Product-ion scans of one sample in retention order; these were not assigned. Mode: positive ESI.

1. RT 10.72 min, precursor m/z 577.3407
s [40-100%]: 577.3417
m [10-40%]: 107.0813; 409.1490; 425.1458
w [0-10%]: 165.0902; 236.1040; 251.1369; 311.0965; 327.9616; 562.7698; 574.3317; 575.3298; 575.3577; 575.7902

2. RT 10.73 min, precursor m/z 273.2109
s [40-100%]: 258.1867; 273.2107
m [10-40%]: 107.0838; 111.0779; 143.0816; 145.0983; 149.0916; 159.1099; 161.0900; 173.0879; 188.1107; 189.1235; 201.1560; 259.1907

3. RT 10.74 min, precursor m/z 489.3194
s [40-100%]: 489.3192
m [10-40%]: 487.3081
w [0-10%]: 132.0939; 158.9577; 184.8771; 184.9528; 280.1741; 301.1238; 319.1073; 321.0875; 321.1201; 324.7638; 337.1146; 351.2278

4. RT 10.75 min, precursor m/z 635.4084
s [40-100%]: 469.1919; 635.4078
m [10-40%]: 175.1226; 177.1116; 230.1579; 283.2497; 327.1826; 340.0748; 351.2409; 470.1998; 480.3382; 491.1767; 633.3135
w [0-10%]: 260.0535

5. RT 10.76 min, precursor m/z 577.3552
s [40-100%]: 577.3575
m [10-40%]: 184.8743; 301.1219; 575.2959; 575.3455
w [0-10%]: 186.0989; 271.0859; 331.1597; 348.7537; 390.2752; 409.1590; 424.9200; 425.1547; 575.4897

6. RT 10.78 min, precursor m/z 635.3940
s [40-100%]: 469.1805; 635.3950
m [10-40%]: 117.0858; 283.2485; 342.1407; 470.1796; 633.3259
w [0-10%]: 115.9572; 174.0074; 177.1048; 290.1800; 345.1881; 352.2257; 460.3084

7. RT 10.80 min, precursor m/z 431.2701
s [40-100%]: 431.2693
m [10-40%]: 135.1185; 149.1213; 172.9782; 186.9917; 194.1033; 196.9998; 236.9917; 312.2752; 376.3044; 428.3649; 429.2558
w [0-10%]: 107.0826; 413.1472

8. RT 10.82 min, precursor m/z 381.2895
s [40-100%]: 79.0819; 137.1304; 196.0552; 214.2500; 215.2550; 243.2837; 321.3962
m [10-40%]: 133.0825; 149.0233; 184.8855; 195.1155; 233.0294; 235.1979; 379.3410

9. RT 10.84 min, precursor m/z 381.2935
s [40-100%]: 111.1186; 149.1357; 156.1350; 159.1123; 163.1482; 167.1404; 213.2461; 214.2514; 303.3042; 338.3386; 379.2372
m [10-40%]: 107.0852; 141.0207; 198.1809

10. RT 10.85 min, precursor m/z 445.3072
s [40-100%]: 445.3084
m [10-40%]: 293.0969
w [0-10%]: 106.0633; 170.9436; 204.1379; 210.2119; 232.1828; 277.0689; 277.1060; 278.1058; 353.4159; 364.8446; 443.2712; 443.3245

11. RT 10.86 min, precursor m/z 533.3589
s [40-100%]: 533.3605
m [10-40%]: 365.1579
w [0-10%]: 82.0551; 188.1259; 239.1401; 242.8988; 247.9685; 297.1231; 352.6988; 396.2948; 530.4050; 530.8511; 531.3329; 531.3663

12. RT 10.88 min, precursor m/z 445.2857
s [40-100%]: 445.2862
m [10-40%]: 277.0881; 293.0889
w [0-10%]: 95.0845; 109.0574; 135.9566; 137.0924; 148.0774; 206.9803; 214.1654; 238.9500; 345.1590; 443.2557; 443.3773

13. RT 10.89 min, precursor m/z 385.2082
s [40-100%]: 111.0727; 341.2298; 365.0846; 382.4103; 383.4162
m [10-40%]: 121.0909; 131.0701; 139.1044; 196.8309; 215.0745; 225.1327; 244.0441; 254.2245; 344.9669

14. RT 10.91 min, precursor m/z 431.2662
s [40-100%]: 431.2667
m [10-40%]: 429.2536
w [0-10%]: 110.1049; 112.0343; 141.9909; 149.0085; 174.0235; 221.0150; 265.0496; 293.0777; 332.1591; 356.1464; 387.2599; 429.2918

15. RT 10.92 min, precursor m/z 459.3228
s [40-100%]: 459.3223
m [10-40%]: 293.1007
w [0-10%]: 147.0171; 147.1124; 149.0971; 150.1426; 167.0387; 169.0408; 171.0601; 182.8840; 313.1982; 401.2808; 443.2993; 457.3460

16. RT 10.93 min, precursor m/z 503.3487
s [40-100%]: 503.3480
m [10-40%]: 337.1241
w [0-10%]: 113.1396; 145.9777; 147.0701; 184.8841; 221.9182; 264.2693; 317.2072; 338.1939; 341.2384; 442.0822; 455.1971; 501.3559

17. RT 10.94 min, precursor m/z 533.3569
s [40-100%]: 533.3566
m [10-40%]: 281.0464; 381.1515
w [0-10%]: 147.0665; 149.0465; 299.0581; 299.0956; 365.1470; 366.1577; 382.1525; 519.3982; 531.1565; 531.3369; 531.3736

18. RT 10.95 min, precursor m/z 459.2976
s [40-100%]: 459.2976
m [10-40%]: 293.0812
w [0-10%]: 175.9996; 190.0038; 194.7734; 201.8212; 243.0957; 294.0838; 302.7484; 306.0568; 336.1829; 445.0601; 457.2636; 457.3121

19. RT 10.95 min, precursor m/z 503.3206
s [40-100%]: 503.3216
m [10-40%]: 337.1071
w [0-10%]: 123.1121; 153.0789; 203.0175; 242.8295; 275.0390; 283.1680; 336.0952; 338.1108; 363.1327; 410.1902; 501.2550; 501.3140

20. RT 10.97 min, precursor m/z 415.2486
s [40-100%]: 415.2489
m [10-40%]: 249.0441
w [0-10%]: 115.0394; 128.0288; 184.8628; 199.0595; 248.0362; 309.2454; 371.1708; 372.8904; 373.1976; 408.3192; 413.1991; 413.2649

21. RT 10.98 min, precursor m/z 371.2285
s [40-100%]: 371.2273
m [10-40%]: 205.0241; 283.2263; 324.2853; 369.2079
w [0-10%]: 172.9956; 201.1430; 213.0903; 224.8573; 227.1822; 279.0715; 327.1813; 355.1962; 356.1595

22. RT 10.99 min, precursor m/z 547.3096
s [40-100%]: 547.3120
m [10-40%]: 381.1093
w [0-10%]: 117.0112; 147.1013; 149.1097; 251.9773; 298.3102; 364.4068; 379.0531; 380.0972; 382.1095; 383.1085; 477.8838; 545.3994

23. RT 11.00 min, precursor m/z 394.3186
s [40-100%]: 394.3166
m [10-40%]: 134.0866
w [0-10%]: 98.9476; 105.0619; 135.0894; 185.0032; 287.9018; 303.2062; 322.2292; 323.2381; 323.7457; 324.2433; 379.2672; 392.2601

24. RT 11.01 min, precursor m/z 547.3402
s [40-100%]: 381.1290; 547.3390
m [10-40%]: 545.3219
w [0-10%]: 225.1677; 271.3376; 298.3263; 365.1307; 380.1106; 382.1332; 419.1933; 455.3559; 503.2758; 544.4686; 545.3815

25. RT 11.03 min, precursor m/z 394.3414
s [40-100%]: 394.3402
m [10-40%]: 134.0954
w [0-10%]: 126.9794; 129.9737; 135.0978; 142.9765; 158.9746; 160.9901; 185.0150; 191.9668; 261.1694; 263.0907; 322.2454; 323.2552

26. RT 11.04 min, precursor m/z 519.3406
s [40-100%]: 519.3393
m [10-40%]: 158.9586; 281.0498; 337.1239; 517.3213
w [0-10%]: 135.1176; 145.1023; 147.0640; 156.0722; 166.0918; 177.1128; 299.0609; 416.8488; 517.4532

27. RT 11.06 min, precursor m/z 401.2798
s [40-100%]: 401.2804
m [10-40%]: 117.9587; 283.2593; 311.2934
w [0-10%]: 115.9621; 149.1549; 154.9689; 180.9665; 233.0372; 233.0776; 249.0724; 284.2556; 299.1910; 399.2731

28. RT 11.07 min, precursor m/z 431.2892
s [40-100%]: 431.2912
m [10-40%]: 429.2749
w [0-10%]: 95.0576; 102.9637; 127.9488; 149.0166; 155.0778; 172.9836; 182.1771; 187.0004; 273.0948; 277.1049; 311.2881; 416.2315

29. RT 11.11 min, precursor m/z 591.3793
s [40-100%]: 425.1624; 591.3806
w [0-10%]: 133.0856; 150.1308; 180.0803; 258.9406; 330.8726; 424.1248; 426.1648; 492.2445; 531.4796; 548.3515; 567.7487; 589.4142

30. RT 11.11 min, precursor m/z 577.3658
s [40-100%]: 577.3648
m [10-40%]: 158.9632; 409.1671
w [0-10%]: 147.1118; 182.0462; 190.9987; 284.0786; 319.1513; 367.1485; 369.9724; 430.1844; 534.5406; 535.4555; 575.4761

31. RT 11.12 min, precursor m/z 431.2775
s [40-100%]: 431.2781
m [10-40%]: 158.9570; 311.2885; 330.0921; 429.2647; 429.3015
w [0-10%]: 121.0943; 156.0703; 178.9966; 213.0040; 227.0668; 249.0697; 266.7456; 428.3765

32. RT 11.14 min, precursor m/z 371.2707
s [40-100%]: 371.2709
m [10-40%]: 111.0432; 253.9089; 327.2289
w [0-10%]: 101.0586; 111.1144; 145.0086; 150.9642; 196.8584; 200.9936; 261.1466; 303.8196; 368.4030; 369.4200

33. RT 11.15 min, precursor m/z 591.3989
s [40-100%]: 591.3964
m [10-40%]: 310.3039; 425.1738; 425.2317
w [0-10%]: 133.0823; 149.1293; 158.9576; 248.2019; 312.2868; 327.3277; 406.0306; 441.1661; 589.3878; 589.4644

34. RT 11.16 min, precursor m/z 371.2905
s [40-100%]: 371.2901
m [10-40%]: 57.9849; 97.0538; 107.0883; 111.0492; 132.9642; 141.9709; 181.0432; 184.9936; 205.0645; 256.2338; 268.2748; 269.2829; 369.4406

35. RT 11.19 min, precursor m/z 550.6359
s [40-100%]: 550.6369
m [10-40%]: 381.1596; 548.3889
w [0-10%]: 130.9723; 141.8613; 188.1036; 225.0420; 298.3506; 357.1658; 383.1757; 396.3488; 454.7187; 547.3904; 547.4508

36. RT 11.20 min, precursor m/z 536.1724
s [40-100%]: 147.0668; 281.0530; 299.0667; 344.9835; 533.3701; 534.3781
m [10-40%]: 149.0485; 223.0699; 225.0468; 282.0575; 300.0684; 326.9688; 381.1599; 415.0442

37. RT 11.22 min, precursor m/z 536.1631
s [40-100%]: 147.0641; 281.0476; 299.0605; 533.3636
m [10-40%]: 149.0456; 207.0360; 282.0514; 283.0475; 300.0610; 318.7874; 359.0263; 417.0331; 426.7978; 534.3647

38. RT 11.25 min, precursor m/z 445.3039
s [40-100%]: 445.3027
m [10-40%]: 133.0848; 443.2895
w [0-10%]: 161.0421; 172.8600; 186.0197; 215.8848; 222.8681; 277.1027; 281.0011; 286.7952; 335.2688; 343.9660; 380.7911

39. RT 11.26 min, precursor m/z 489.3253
s [40-100%]: 489.3280
m [10-40%]: 337.1209; 487.2803
w [0-10%]: 51.9991; 109.0991; 133.0871; 162.8939; 215.0275; 217.8583; 240.9300; 249.9073; 327.9722; 337.1686; 447.3313

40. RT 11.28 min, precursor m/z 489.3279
s [40-100%]: 489.3287
m [10-40%]: 174.9807; 337.1172; 487.3098
w [0-10%]: 175.1517; 184.9881; 194.0424; 240.9084; 291.8499; 336.9715; 356.9487; 374.9603; 391.0767; 443.0198

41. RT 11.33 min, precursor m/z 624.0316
s [40-100%]: 622.0284
m [10-40%]: 540.0048
w [0-10%]: 393.9727; 477.9895; 558.0153; 624.0308

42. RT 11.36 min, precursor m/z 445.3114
s [40-100%]: 445.3105
m [10-40%]: 161.0163; 185.8932; 192.9486; 201.9786; 218.8696; 242.1396; 254.8893; 293.1043; 364.6849; 383.2425; 386.7527; 443.2657; 443.3006

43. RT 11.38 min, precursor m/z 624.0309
s [40-100%]: 622.0295
m [10-40%]: 540.0067
w [0-10%]: 475.9926; 477.9874; 558.0170

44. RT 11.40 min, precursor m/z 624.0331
s [40-100%]: 622.0291
m [10-40%]: 540.0052
w [0-10%]: 477.9889; 558.0152

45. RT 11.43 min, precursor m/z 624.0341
s [40-100%]: 622.0287
m [10-40%]: 540.0043
w [0-10%]: 477.9893; 558.0155

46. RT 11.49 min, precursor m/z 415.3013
s [40-100%]: 415.3024
m [10-40%]: 141.9595; 159.9664; 190.8723; 249.0725
w [0-10%]: 98.0612; 138.0458; 158.9684; 193.0535; 254.8671; 339.7682; 357.8126; 372.8268; 412.2328

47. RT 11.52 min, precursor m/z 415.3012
s [40-100%]: 415.3038
m [10-40%]: 120.9310; 169.0869; 249.0744; 250.0812
w [0-10%]: 109.8645; 173.8656; 243.8966; 254.8880; 272.8199; 274.8319; 303.9455; 314.0927; 330.1855

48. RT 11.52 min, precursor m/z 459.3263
s [40-100%]: 459.3271
m [10-40%]: 293.1028; 339.1980
w [0-10%]: 143.9571; 156.1862; 159.9811; 170.9140; 200.0605; 292.1078; 325.3452; 326.8205; 355.0692; 380.7908; 382.1847

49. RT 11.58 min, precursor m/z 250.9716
s [40-100%]: 115.9599
m [10-40%]: 97.9706; 113.9607; 116.9685; 117.9609; 118.9283; 133.9720; 170.9686; 173.9025; 177.0306; 207.1243; 216.9095; 229.9550
w [0-10%]: 215.1070

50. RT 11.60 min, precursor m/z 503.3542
s [40-100%]: 503.3528
m [10-40%]: 200.8727; 228.9042; 251.0699; 253.8818; 269.0310; 291.9982; 298.3400; 302.7959; 346.7987; 377.7054; 382.7949; 419.2687; 442.7356

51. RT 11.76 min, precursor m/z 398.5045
s [40-100%]: 115.9598; 117.9599
m [10-40%]: 116.9705; 131.9744; 133.9695; 220.8642; 243.9354; 247.9308; 271.9321; 287.9440; 289.9384; 313.9414; 331.9557; 373.9671

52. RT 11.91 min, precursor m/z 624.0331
s [40-100%]: 622.0289
m [10-40%]: 540.0057
w [0-10%]: 477.9892; 558.0154

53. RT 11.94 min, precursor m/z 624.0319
s [40-100%]: 622.0291
m [10-40%]: 540.0051
w [0-10%]: 393.9704; 477.9872; 558.0150

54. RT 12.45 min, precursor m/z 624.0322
s [40-100%]: 622.0290
m [10-40%]: 540.0040
w [0-10%]: 477.9876

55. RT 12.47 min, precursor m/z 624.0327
s [40-100%]: 622.0287
m [10-40%]: 540.0048
w [0-10%]: 393.9690; 477.9880; 558.0139

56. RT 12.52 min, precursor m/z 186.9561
s [40-100%]: 97.9687; 100.9321; 128.9411
m [10-40%]: 98.9864; 101.9354; 113.9635; 116.9498; 117.9355; 118.9432; 119.9459; 135.9448; 141.9643; 144.9255; 145.9290

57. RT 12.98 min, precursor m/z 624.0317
s [40-100%]: 622.0285
m [10-40%]: 540.0046
w [0-10%]: 477.9875

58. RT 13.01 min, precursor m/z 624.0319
s [40-100%]: 622.0289
m [10-40%]: 540.0041
w [0-10%]: 477.9881; 558.0140

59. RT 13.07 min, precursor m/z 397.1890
s [40-100%]: 115.9599
m [10-40%]: 116.9571; 127.9936; 141.9604; 142.9664; 165.0374; 170.0013; 277.8825; 313.2014; 315.9937; 329.9485; 333.9568; 352.9404; 373.9532

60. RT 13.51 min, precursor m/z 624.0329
s [40-100%]: 622.0285
m [10-40%]: 540.0056
w [0-10%]: 477.9879

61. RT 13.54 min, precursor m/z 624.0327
s [40-100%]: 622.0292
m [10-40%]: 540.0050
w [0-10%]: 477.9881; 558.0160

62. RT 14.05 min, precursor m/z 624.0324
s [40-100%]: 622.0292
m [10-40%]: 540.0056
w [0-10%]: 477.9883; 558.0167

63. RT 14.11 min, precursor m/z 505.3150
s [40-100%]: 337.1279
m [10-40%]: 338.1325; 339.1227
w [0-10%]: 107.0882; 286.1344; 287.1439; 340.1269; 503.3569

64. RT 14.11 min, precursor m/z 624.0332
s [40-100%]: 622.0292
m [10-40%]: 540.0047
w [0-10%]: 477.9872; 558.0154

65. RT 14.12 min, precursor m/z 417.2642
s [40-100%]: 249.0764
m [10-40%]: 131.0541; 215.0455; 250.0777; 415.3018
w [0-10%]: 146.0995; 151.0884; 156.9546; 171.0568; 179.1234; 182.9990; 269.9543; 285.1064; 413.6744

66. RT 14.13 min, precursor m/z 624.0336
s [40-100%]: 622.0294
m [10-40%]: 540.0052
w [0-10%]: 477.9883; 558.0161

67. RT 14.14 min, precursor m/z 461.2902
s [40-100%]: 293.1026
m [10-40%]: 294.1063; 459.3290; 461.2859
w [0-10%]: 160.9846; 186.0041; 207.8513; 257.8010; 262.9555; 276.8499; 331.1575; 368.8339; 379.2675; 417.8369

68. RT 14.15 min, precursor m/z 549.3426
s [40-100%]: 381.1566
m [10-40%]: 380.1429; 547.3813
w [0-10%]: 186.0936; 218.9370; 271.1935; 313.1700; 317.0939; 350.8337; 357.1319; 361.1740; 375.7760; 382.1626; 547.3314

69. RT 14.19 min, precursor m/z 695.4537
s [40-100%]: 695.4543
w [0-10%]: 125.1354; 134.0889; 156.0643; 170.0859; 199.1242; 270.9677; 345.1051; 428.1267; 529.2142; 562.1213; 579.3475; 675.4646; 693.3604

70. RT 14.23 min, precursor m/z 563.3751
s [40-100%]: 563.3751
w [0-10%]: 146.0899; 164.9968; 221.1338; 237.0105; 242.8420; 256.0233; 275.0404; 294.7524; 298.1750; 381.1507; 480.6513; 530.1095; 561.3600

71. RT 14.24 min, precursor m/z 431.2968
s [40-100%]: 431.2960
w [0-10%]: 133.0845; 142.0625; 144.0811; 144.1240; 151.9596; 156.9845; 177.1126; 241.1043; 263.2006; 331.9684; 385.2371; 385.3854; 429.2778

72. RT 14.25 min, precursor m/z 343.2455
s [40-100%]: 343.2454
m [10-40%]: 107.0841; 130.9290; 132.9795; 132.9956; 174.0440; 180.9130; 189.1459; 201.0980; 240.2325; 261.1086
w [0-10%]: 172.9885; 222.1933; 275.8619

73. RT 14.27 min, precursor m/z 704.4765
s [40-100%]: 133.0796; 177.1013
m [10-40%]: 117.0867; 141.1548; 161.1083; 221.1292; 229.2048; 265.1530; 273.2292; 687.4498; 688.4490; 701.4086; 702.4183; 704.4722

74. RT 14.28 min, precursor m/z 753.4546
s [40-100%]: 753.4558
w [0-10%]: 103.0444; 178.1042; 343.1176; 439.0220; 499.7241; 532.2890; 601.2430; 621.3831; 622.3940; 655.4873; 678.0500; 750.4808; 751.3596

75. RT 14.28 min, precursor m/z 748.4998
s [40-100%]: 745.4280
m [10-40%]: 103.0363; 112.0338; 133.0787; 158.9597; 161.1149; 162.1154; 177.1028; 186.1858; 215.0107; 353.2131; 559.8032; 746.4281; 748.4971

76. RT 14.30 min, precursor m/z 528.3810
s [40-100%]: 133.0795; 177.1022; 185.1807
m [10-40%]: 141.1551; 144.0671; 178.1053; 221.1278; 229.2041; 239.1296; 327.1802; 371.2074; 511.3577; 525.3131; 526.3120

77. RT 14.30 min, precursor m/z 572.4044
s [40-100%]: 133.0797; 177.1026; 555.3786; 569.3342; 570.3330
m [10-40%]: 131.0652; 178.1057; 185.1817; 229.2038; 230.2017; 301.1179; 523.2427; 570.4585; 572.4048

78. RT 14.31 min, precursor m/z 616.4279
s [40-100%]: 613.3578; 614.3595
m [10-40%]: 126.0464; 133.0819; 141.1554; 177.1086; 178.1068; 229.2037; 265.1460; 283.2681; 343.1432; 439.0009; 599.4031; 616.4268

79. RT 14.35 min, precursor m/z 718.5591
s [40-100%]: 133.0924; 177.1203
m [10-40%]: 117.0945; 135.1075; 155.1865; 159.1027; 199.2151; 221.1479; 243.2417; 287.2704; 701.5375; 715.4905; 716.4857; 718.5559

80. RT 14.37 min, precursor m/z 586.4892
s [40-100%]: 133.0950; 177.1240
m [10-40%]: 117.0987; 155.1895; 199.2183; 200.2223; 221.1497; 243.2457; 287.2736; 371.2493; 569.4617; 570.4696; 583.4156
w [0-10%]: 175.1054

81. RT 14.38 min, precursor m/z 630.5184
s [40-100%]: 133.0931; 177.1232; 627.4428
m [10-40%]: 155.1881; 178.1292; 199.2160; 221.1541; 265.1834; 371.2417; 377.3006; 459.3141; 613.4871; 628.4457; 630.5239

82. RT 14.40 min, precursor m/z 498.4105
s [40-100%]: 133.0882; 177.1158
m [10-40%]: 134.0934; 178.1204; 195.1250; 199.2075; 200.1535; 221.1414; 287.2581; 327.2084; 328.2061; 481.3799; 495.3365; 496.3454

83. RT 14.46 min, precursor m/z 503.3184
s [40-100%]: 503.3184
m [10-40%]: 337.1058
w [0-10%]: 107.0807; 133.0802; 155.1335; 187.0281; 221.8577; 227.0423; 239.1622; 335.0920; 393.9550; 414.3855; 430.2421; 501.2999

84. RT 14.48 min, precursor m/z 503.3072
s [40-100%]: 503.3068
m [10-40%]: 337.0962
w [0-10%]: 106.0134; 107.0789; 183.0412; 207.0076; 219.9738; 230.2018; 338.1005; 359.1639; 397.1759; 418.2859; 452.7656; 501.2792

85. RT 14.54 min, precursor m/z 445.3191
s [40-100%]: 277.1170
m [10-40%]: 107.0900; 278.1206; 293.1187; 443.3146; 443.3466
w [0-10%]: 120.0842; 159.1069; 168.0476; 203.0012; 227.1204; 249.1988; 279.1067; 390.3305

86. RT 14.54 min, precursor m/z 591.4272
s [40-100%]: 591.4263
m [10-40%]: 310.3221; 425.1951
w [0-10%]: 133.1091; 147.0024; 238.1037; 243.1266; 309.1994; 309.3321; 325.2025; 327.3425; 409.2023; 589.3478; 589.4141

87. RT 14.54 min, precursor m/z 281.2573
s [40-100%]: 149.0292
m [10-40%]: 95.0895; 150.0330; 172.9035; 189.8824; 200.8742
w [0-10%]: 95.0643; 97.1040; 121.0347; 122.0352; 186.8849; 199.8789; 228.8692; 259.1783

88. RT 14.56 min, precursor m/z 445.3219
s [40-100%]: 443.3110; 445.3260
m [10-40%]: 277.1165; 278.1227
w [0-10%]: 156.0917; 189.0207; 215.0146; 217.1096; 223.9818; 235.1031; 274.9800; 277.0836; 293.1114; 350.2065

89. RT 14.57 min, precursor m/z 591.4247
s [40-100%]: 591.4253
m [10-40%]: 423.1824; 425.1916; 426.2022
w [0-10%]: 108.0999; 122.1005; 133.1099; 177.1234; 311.2623; 327.3553; 327.8521; 434.3532; 436.7511; 589.4140

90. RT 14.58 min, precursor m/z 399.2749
s [40-100%]: 399.2766
m [10-40%]: 115.9648; 233.0845; 311.2975; 349.9864
w [0-10%]: 117.9624; 119.9592; 186.9838; 187.0070; 197.9614; 198.0761; 296.9376; 315.1664; 375.9702

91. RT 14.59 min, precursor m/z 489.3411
s [40-100%]: 489.3461
m [10-40%]: 321.1367; 487.3271; 487.3668
w [0-10%]: 114.9616; 199.0929; 231.0171; 266.9355; 325.2272; 328.8039; 337.1314; 351.2577; 434.3366; 487.2826

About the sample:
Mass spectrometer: maXis
Study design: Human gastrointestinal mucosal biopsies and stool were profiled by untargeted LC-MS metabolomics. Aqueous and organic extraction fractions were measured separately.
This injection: run type: blank; method: organic extract, maXis
Study: Human dataset
